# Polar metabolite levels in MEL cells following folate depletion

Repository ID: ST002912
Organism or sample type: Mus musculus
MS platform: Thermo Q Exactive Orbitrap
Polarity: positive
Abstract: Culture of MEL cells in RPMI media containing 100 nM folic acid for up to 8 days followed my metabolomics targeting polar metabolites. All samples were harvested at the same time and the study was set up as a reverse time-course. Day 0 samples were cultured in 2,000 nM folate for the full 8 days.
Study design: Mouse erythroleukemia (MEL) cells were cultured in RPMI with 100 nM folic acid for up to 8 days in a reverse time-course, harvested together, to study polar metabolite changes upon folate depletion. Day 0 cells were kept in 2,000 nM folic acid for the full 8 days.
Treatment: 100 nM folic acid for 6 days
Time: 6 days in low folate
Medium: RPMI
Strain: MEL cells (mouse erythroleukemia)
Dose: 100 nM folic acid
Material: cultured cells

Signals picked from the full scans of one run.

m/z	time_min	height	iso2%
378.357	1.84	1.5e5	-
402.224	1.84	1.4e5	-
398.289	1.84	1.4e5	-
350.326	1.84	1.4e5	-
364.196	1.84	1.3e5	-
509.342	1.84	1.2e5	-
453.368	1.84	1.2e5	-
424.305	1.84	1.1e5	-
544.339	1.84	6.3e5	-
356.352	1.84	3.8e5	-
311.185	1.84	2.7e5	-
531.291	1.84	1.3e5	-
335.279	1.84	1.1e5	-
370.222	1.84	6.0e4	-
404.221	1.84	5.4e4	-
357.167	1.84	5.2e4	-
359.163	1.84	4.9e4	-
568.339	1.86	5.8e5	-
785.649	1.86	4.8e5	-
583.323	1.86	3.4e5	-
233.174	1.86	2.6e5	-
498.282	1.86	2.6e5	-
288.253	1.86	2.0e5	-
299.269	1.86	1.8e5	-
344.315	1.86	1.8e5	-
519.325	1.86	1.5e5	-
392.227	1.86	1.5e5	-
344.242	1.86	1.4e5	-
382.294	1.86	1.4e5	-
297.242	1.86	1.3e5	-
387.193	1.86	1.2e5	-
324.274	1.86	1.1e5	-
398.325	1.86	1.1e5	-
330.227	1.86	1.1e5	-
353.305	1.86	1.1e5	-
480.308	1.87	7.1e5	-
256.181	1.87	1.7e5	-
333.210	1.87	1.5e5	-
336.310	1.87	1.1e5	-
450.306	1.87	7.6e4	-
293.195	1.87	5.2e4	-
279.180	1.87	5.0e4	-
284.221	1.89	6.8e5	-
510.355	1.89	5.8e5	-
438.297	1.89	5.0e5	-
330.336	1.89	4.5e5	-
290.142	1.89	4.4e5	-
183.078	1.89	3.8e5	-
280.211	1.89	2.9e5	-
316.320	1.89	2.8e5	-
521.342	1.89	2.8e5	-
235.154	1.89	2.7e5	-
601.334	1.89	2.6e5	-
508.340	1.89	2.6e5	-
483.328	1.89	2.5e5	-
428.275	1.89	2.2e5	-
372.238	1.89	2.2e5	-
348.201	1.89	2.1e5	-
536.371	1.89	2.0e5	-
316.211	1.89	2.0e5	-
259.238	1.89	2.0e5	-
464.313	1.89	1.9e5	-
481.348	1.89	1.9e5	-
381.339	1.89	1.9e5	-
727.545	1.89	1.8e5	-
284.185	1.89	1.8e5	-
320.170	1.89	1.7e5	-
332.279	1.89	1.6e5	-
350.217	1.89	1.6e5	-
296.206	1.89	1.6e5	-
358.222	1.89	1.3e5	-
294.149	1.89	1.3e5	-
374.290	1.89	1.2e5	-
277.199	1.89	1.2e5	-
512.397	1.89	1.0e5	-
329.279	1.89	3.4e5	-
278.232	1.89	6.1e4	-
510.392	1.91	6.5e5	-
498.345	1.91	6.3e5	-
466.329	1.91	4.5e5	-
191.164	1.91	3.9e5	-
502.292	1.91	3.1e5	-
518.321	1.91	3.1e5	-
239.127	1.91	2.9e5	-
545.343	1.91	2.7e5	-
376.305	1.91	2.5e5	-
229.199	1.91	2.3e5	-
352.305	1.91	2.2e5	-
163.075	1.91	2.1e5	-
571.358	1.91	1.8e5	-
361.273	1.91	1.5e5	-
294.227	1.91	1.3e5	-
302.232	1.91	1.3e5	-
374.253	1.91	1.2e5	-
332.170	1.91	1.1e5	-
478.331	1.91	1.1e5	-
500.277	1.91	1.1e5	-
372.274	1.91	1.1e5	-
334.258	1.91	1.0e5	-
436.291	1.91	1.0e5	-
357.346	1.91	9.8e4	-
309.227	1.91	9.8e4	-
342.227	1.91	9.8e4	-
313.237	1.91	9.6e4	-
266.196	1.92	2.0e5	-
280.175	1.92	1.9e5	-
263.149	1.92	6.6e4	-
192.138	1.94	4.9e5	-
214.180	1.94	3.4e5	-
237.196	1.94	2.9e5	-
728.556	1.94	2.1e5	-
270.206	1.94	2.0e5	-
358.368	1.94	1.9e5	-
468.344	1.94	1.8e5	-
308.206	1.94	1.8e5	-
464.283	1.94	1.7e5	-
260.131	1.94	1.6e5	-
213.185	1.94	1.5e5	-
314.232	1.94	1.3e5	-
328.320	1.94	1.2e5	-
346.222	1.94	1.2e5	-
362.326	1.94	1.2e5	-
292.175	1.94	1.1e5	-
384.295	1.94	1.1e5	-
416.301	1.94	9.6e4	-
318.227	1.94	9.4e4	-
482.324	1.94	5.0e5	-
300.216	1.94	4.9e5	-
454.292	1.94	4.2e5	-
379.249	1.94	5.9e4	-
478.292	1.94	5.4e4	-
331.204	1.96	6.1e5	-
276.138	1.96	4.5e5	-
480.344	1.96	4.5e5	-
234.133	1.96	4.0e5	-
329.316	1.96	3.9e5	-
517.330	1.96	3.3e5	-
207.159	1.96	2.8e5	-
838.557	1.96	2.2e5	-
225.196	1.96	1.9e5	-
255.159	1.96	1.6e5	-
258.242	1.96	1.6e5	-
481.312	1.96	1.5e5	-
408.223	1.96	1.3e5	-
258.279	1.96	1.2e5	-
329.152	1.96	1.2e5	-
504.340	1.96	1.2e5	-
252.217	1.96	1.1e5	-
328.196	1.96	1.1e5	-
274.274	1.96	1.1e5	-
440.313	1.96	1.0e5	-
328.212	1.96	9.2e4	-
542.324	1.96	1.8e5	-
317.189	1.96	1.6e5	-
500.304	1.96	1.3e5	-
254.211	1.96	1.3e5	-
262.164	1.98	5.0e5	-
212.201	1.98	3.7e5	-
272.222	1.98	3.1e5	-
296.242	1.98	2.7e5	-
608.385	1.98	2.4e5	-
282.279	1.98	2.0e5	-
265.191	1.98	1.9e5	-
360.201	1.98	1.5e5	-
452.277	1.98	1.4e5	-
274.201	1.98	1.4e5	-
303.300	1.98	1.4e5	-
258.206	1.98	1.3e5	-
371.326	1.98	1.3e5	-
364.233	1.98	1.2e5	-
439.301	1.98	1.1e5	-
335.211	1.98	1.1e5	-
348.274	1.98	1.0e5	-
357.356	1.98	8.9e4	-
204.105	2.01	3.9e5	-
564.358	2.01	3.3e5	-
195.174	2.01	2.2e5	-
180.159	2.01	2.0e5	-
365.301	2.01	1.7e5	-
324.165	2.01	1.6e5	-
304.248	2.01	1.4e5	-
455.296	2.01	1.4e5	-
496.377	2.01	1.2e5	-
284.170	2.01	1.2e5	-
352.233	2.01	1.0e5	-
346.258	2.01	1.0e5	-
262.147	2.01	8.7e4	-
230.247	2.03	4.6e5	-
257.222	2.03	2.2e5	-
352.196	2.03	1.9e5	-
144.138	2.03	1.5e5	-
338.217	2.03	1.4e5	-
318.191	2.03	1.3e5	-
288.216	2.03	1.3e5	-
516.304	2.03	1.0e5	-
490.289	2.03	9.2e4	-
290.159	2.03	8.9e4	-
298.185	2.03	8.8e4	-
328.248	2.03	8.5e4	-
306.191	2.04	2.2e5	-
